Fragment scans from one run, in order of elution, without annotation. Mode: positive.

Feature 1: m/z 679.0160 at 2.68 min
peak_mz = [351.003,268.999,186.996,104.992]
h = [0.015,1.000,0.483,0.117]

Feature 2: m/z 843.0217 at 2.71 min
peak_mz = [761.010,760.388,759.329,678.962,677.298,597.009,514.952]
h = [0.354,0.038,0.014,1.000,0.014,0.059,0.193]

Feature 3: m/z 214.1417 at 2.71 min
peak_mz = [197.084,196.034,186.185,182.062,150.150,83.053]
h = [0.585,1.000,0.263,0.365,0.477,0.303]

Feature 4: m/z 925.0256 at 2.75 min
peak_mz = [843.019,841.883,761.019,759.366,679.018,596.977,514.943]
h = [0.785,0.045,1.000,0.026,0.083,0.107,0.026]

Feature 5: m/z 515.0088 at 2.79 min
peak_mz = [268.999,186.996,104.992]
h = [0.457,1.000,0.341]

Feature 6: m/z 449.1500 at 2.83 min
peak_mz = [449.148,393.087,337.025,260.993]
h = [0.134,1.000,0.379,0.046]

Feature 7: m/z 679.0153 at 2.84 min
peak_mz = [660.996,654.139,558.949,545.094,446.844,351.250,322.086,304.702,292.962,269.801,268.999,246.066,186.996,175.120,128.954,122.038,104.992]
h = [0.021,0.022,0.022,0.022,0.031,0.055,0.029,0.023,0.029,0.017,1.000,0.020,0.528,0.018,0.178,0.020,0.134]

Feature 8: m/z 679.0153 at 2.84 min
peak_mz = [670.116,668.095,662.415,661.695,660.944,649.468,648.188,647.246,643.618,640.612,636.468,634.773,627.189,620.560,619.299,618.489,617.215,610.940,596.924,594.681,592.885,579.352,565.411,563.199,549.232,538.997,521.968,515.862,514.915,513.216,451.212,435.120,433.143,421.227,414.210,337.344]
h = [0.034,0.015,0.024,0.052,0.057,0.019,0.017,0.023,0.011,0.025,0.029,0.032,0.014,0.013,0.041,0.022,0.015,0.016,0.414,0.011,0.015,0.017,0.012,0.016,0.047,0.015,0.012,0.012,1.000,0.021,0.014,0.012,0.025,0.013,0.012,0.013]

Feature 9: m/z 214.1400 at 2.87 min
peak_mz = [197.225,196.199,186.239,185.122,182.042,179.116,171.208,168.139,167.210,158.054,155.189,152.175,145.048,139.163,133.028,116.108,114.122,113.112,110.063,88.031]
h = [0.763,0.806,0.038,0.146,0.349,0.046,0.053,0.404,0.075,1.000,0.031,0.024,0.091,0.052,0.060,0.039,0.089,0.066,0.018,0.270]

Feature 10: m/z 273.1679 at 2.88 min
peak_mz = [256.180,255.185,254.177,245.186,241.224,237.117,230.101,227.269,226.260,215.164,213.088,209.194,205.102,199.184,197.217,193.166,191.080,187.169,173.203,171.213,162.053,161.211,159.187,147.105,135.164,133.050,123.149,114.121,109.084,90.117]
h = [0.070,0.555,0.017,0.038,0.043,0.015,0.017,0.196,0.024,0.055,0.067,0.017,0.017,0.014,0.015,0.036,0.046,0.020,0.015,0.013,0.014,0.017,0.035,0.032,0.019,1.000,0.023,0.062,0.013,0.019]

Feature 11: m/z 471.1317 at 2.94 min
peak_mz = [471.137,454.336,453.269,452.354,439.360,435.390,434.717,428.222,427.124,425.354,413.236,412.370,411.246,410.433,397.318,389.215,383.194,382.227,366.394,365.452,364.744,341.223,339.239,327.355,325.147,313.184,309.214,295.088,270.288,269.288,267.322,253.182,209.178,202.189,197.126,179.145]
h = [1.000,0.064,0.198,0.037,0.017,0.013,0.011,0.016,0.022,0.011,0.027,0.022,0.027,0.024,0.019,0.016,0.027,0.011,0.011,0.022,0.009,0.025,0.018,0.011,0.016,0.021,0.013,0.009,0.015,0.011,0.014,0.016,0.018,0.106,0.012,0.009]

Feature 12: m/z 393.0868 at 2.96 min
peak_mz = [393.087,337.024,318.216,293.203,243.183,239.047,238.121,184.170,175.016,163.016,156.139,156.103,151.016,141.071,128.954,98.096]
h = [0.958,1.000,0.076,0.012,0.022,0.036,0.021,0.134,0.025,0.054,0.674,0.062,0.019,0.010,0.022,0.028]

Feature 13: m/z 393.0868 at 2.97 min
peak_mz = [376.219,375.290,374.236,361.204,357.068,349.175,347.304,337.714,336.988,335.178,333.141,318.221,317.052,311.048,305.301,293.166,279.287,238.223,237.150,184.181,156.100,123.096,98.073]
h = [0.016,0.136,0.023,0.017,0.025,0.016,0.012,0.033,1.000,0.033,0.040,0.053,0.059,0.020,0.015,0.017,0.014,0.018,0.011,0.250,0.590,0.011,0.025]

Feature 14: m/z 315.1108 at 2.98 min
peak_mz = [315.107,301.106,297.185,283.109,269.300,269.190,255.158,227.143,201.183,192.897,187.171,187.112,184.169,175.098,163.185,156.139,146.889,146.093,138.139,128.955,123.006,110.065,105.069,102.092]
h = [0.232,0.138,0.461,0.153,0.169,0.350,0.411,0.125,0.130,0.126,0.119,1.000,0.156,0.138,0.110,0.556,0.113,0.131,0.103,0.155,0.106,0.253,0.130,0.301]

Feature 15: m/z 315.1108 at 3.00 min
peak_mz = [298.178,297.182,296.058,287.191,283.100,279.214,273.097,272.221,271.121,270.097,269.149,268.230,257.218,256.262,255.152,251.256,245.182,244.187,241.207,237.164,233.136,232.077,229.114,227.203,217.159,214.177,205.082,199.073,197.122,187.148,185.165,184.232,183.069,161.168,133.155,123.053]
h = [0.146,1.000,0.097,0.133,0.198,0.089,0.143,0.035,0.054,0.043,0.311,0.073,0.095,0.055,0.318,0.043,0.044,0.036,0.058,0.071,0.046,0.049,0.080,0.107,0.091,0.045,0.042,0.036,0.049,0.348,0.058,0.102,0.036,0.054,0.069,0.041]

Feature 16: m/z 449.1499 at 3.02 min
peak_mz = [449.149,393.087,337.025,260.993,147.117]
h = [0.102,1.000,0.583,0.070,0.011]

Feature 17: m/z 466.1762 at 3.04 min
peak_mz = [449.150,393.087,337.025]
h = [0.111,1.000,0.198]

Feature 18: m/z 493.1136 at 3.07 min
peak_mz = [484.930,476.195,475.276,474.344,461.262,457.358,456.388,451.216,449.300,447.374,437.193,435.221,434.251,433.270,432.303,419.333,415.319,411.171,408.096,405.278,403.318,393.290,391.174,379.173,337.343,321.317,285.298]
h = [0.152,0.284,1.000,0.393,0.107,0.326,0.293,0.144,0.129,0.195,0.265,0.432,0.145,0.589,0.111,0.151,0.133,0.192,0.124,0.217,0.115,0.233,0.169,0.117,0.126,0.121,0.131]

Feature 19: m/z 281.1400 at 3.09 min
peak_mz = [264.206,263.161,253.243,249.127,248.125,245.156,239.158,237.260,235.090,227.289,223.238,221.207,220.146,211.198,209.133,207.185,206.152,205.182,203.255,193.091,179.205,175.156,169.147,165.135,160.073,159.132,153.170,143.145,142.091,140.958,137.035,127.090,121.131,97.133,89.057,72.077]
h = [0.052,0.877,0.058,1.000,0.475,0.098,0.044,0.041,0.092,0.020,0.063,0.236,0.118,0.020,0.035,0.084,0.179,0.165,0.035,0.050,0.031,0.018,0.030,0.022,0.218,0.068,0.023,0.030,0.172,0.029,0.024,0.032,0.066,0.022,0.150,0.100]

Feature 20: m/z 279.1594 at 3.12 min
peak_mz = [279.156,261.185,261.146,243.137,233.154,221.114,220.969,219.138,191.105,173.134,165.066,159.972,157.142,156.138,149.024,139.133,137.096,135.118,123.117,123.081,123.044,109.102,105.928,99.100,98.096,95.085,95.048]
h = [0.555,0.039,0.036,0.021,0.024,0.055,0.018,0.030,0.023,0.014,0.014,0.014,1.000,0.361,0.331,0.014,0.023,0.021,0.020,0.018,0.013,0.022,0.014,0.073,0.067,0.024,0.014]

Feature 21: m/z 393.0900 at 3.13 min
peak_mz = [393.087,337.025,239.048,238.121,184.170,175.015,163.016,156.139,156.103,151.016,98.096]
h = [1.000,0.645,0.015,0.015,0.015,0.008,0.019,0.504,0.021,0.008,0.014]

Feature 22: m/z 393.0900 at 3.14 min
peak_mz = [376.327,375.252,357.272,349.208,337.753,337.002,335.362,333.202,317.074,238.125,156.131,98.088]
h = [0.012,0.062,0.011,0.011,0.015,1.000,0.016,0.029,0.050,0.022,0.602,0.031]

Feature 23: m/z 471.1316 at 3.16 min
peak_mz = [462.865,462.042,454.292,453.276,452.372,439.202,436.307,435.328,434.471,432.944,427.198,413.265,411.339,397.100,395.240,389.123,383.164,371.325,367.256,366.324,365.297,359.153,355.253,341.294,339.222,331.223,330.180,325.187,323.289,313.122,311.340,283.253,281.150,223.121,211.183,209.092]
h = [0.108,0.065,0.401,1.000,0.338,0.119,0.088,0.095,0.097,0.105,0.149,0.208,0.132,0.140,0.145,0.133,0.146,0.217,0.110,0.153,0.405,0.073,0.112,0.084,0.065,0.111,0.061,0.100,0.067,0.070,0.064,0.089,0.086,0.065,0.100,0.207]

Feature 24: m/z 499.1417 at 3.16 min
peak_mz = [499.142,443.080,387.151,387.017,331.087,245.094,213.008,198.993,189.032]
h = [0.102,1.000,0.015,0.308,0.035,0.257,0.123,0.165,0.198]

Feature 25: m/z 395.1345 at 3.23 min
peak_mz = [377.094,339.030,338.026,331.131,319.118,307.154,301.106,275.128,265.071,257.117,243.102,238.121,225.092,215.107,201.091,197.097,193.086,185.045,183.080,177.091,175.076,173.096,165.092,165.031,159.081,158.145,157.142,156.139,151.075,149.096,137.060,135.081,123.045,113.060,99.044,98.096]
h = [0.066,0.038,0.061,0.115,0.052,0.034,0.038,0.046,0.062,0.035,0.170,0.035,0.075,0.101,0.285,0.033,0.034,0.070,0.064,0.076,0.026,0.075,0.029,0.028,0.067,0.054,0.931,1.000,0.055,0.028,0.077,0.031,0.032,0.918,0.082,0.059]

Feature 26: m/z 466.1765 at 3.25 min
peak_mz = [466.170,451.929,393.087,381.203,337.023,329.770,301.772,172.078,164.921,128.953,120.988,109.102]
h = [0.384,0.111,1.000,0.200,0.203,0.100,0.101,0.091,0.126,0.155,0.099,0.146]

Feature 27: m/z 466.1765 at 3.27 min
peak_mz = [458.201,450.040,449.196,448.551,434.337,431.243,430.251,422.927,411.161,410.160,409.113,408.099,406.967,406.161,405.238,393.203,390.332,389.234,380.968,378.336,338.388,123.143]
h = [0.012,0.011,1.000,0.223,0.021,0.015,0.011,0.018,0.032,0.020,0.011,0.022,0.020,0.046,0.016,0.011,0.017,0.013,0.020,0.011,0.012,0.012]

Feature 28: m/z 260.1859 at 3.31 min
peak_mz = [243.134,242.208,204.185,197.140,169.127,160.115,120.109]
h = [0.057,0.040,0.105,0.010,0.015,1.000,0.135]

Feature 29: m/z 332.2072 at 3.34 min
peak_mz = [332.207,314.311,314.188,313.180,300.148,296.197,286.188,276.146,272.175,271.167,264.171,232.118,211.096,210.125,209.118,206.111,202.181,192.087,188.053,187.061,186.058,175.060,175.016,169.085,168.076,167.108,164.921,156.139,152.082,151.073,145.105,127.075,123.118,114.067,110.065,101.060]
h = [1.000,0.036,0.028,0.014,0.048,0.265,0.010,0.029,0.065,0.028,0.072,0.854,0.013,0.012,0.011,0.009,0.011,0.282,0.016,0.031,0.074,0.016,0.014,0.045,0.015,0.021,0.009,0.013,0.015,0.011,0.046,0.018,0.020,0.025,0.051,0.009]

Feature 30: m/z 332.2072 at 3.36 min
peak_mz = [315.827,315.116,314.071,304.218,300.143,299.204,297.193,296.188,290.221,289.188,288.129,287.121,276.260,274.277,273.188,272.209,271.295,270.086,269.141,268.274,255.212,247.001,234.196,232.074,231.128,227.175,222.253,211.145,210.164,209.125,192.079,168.999,168.095,157.148,152.045,123.031]
h = [0.062,1.000,0.448,0.044,0.247,0.075,0.220,0.450,0.044,0.026,0.040,0.090,0.088,0.033,0.023,0.091,0.047,0.020,0.030,0.034,0.065,0.020,0.021,0.752,0.021,0.082,0.041,0.040,0.052,0.035,0.113,0.075,0.029,0.029,0.029,0.032]

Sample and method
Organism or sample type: Homo sapiens
Mass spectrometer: LTQ Velos ETD
Run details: clinical group: reference population, no known metabolic disease; method: LC-MS/MS lipidomics, positive mode; material: cerebrospinal fluid
Project: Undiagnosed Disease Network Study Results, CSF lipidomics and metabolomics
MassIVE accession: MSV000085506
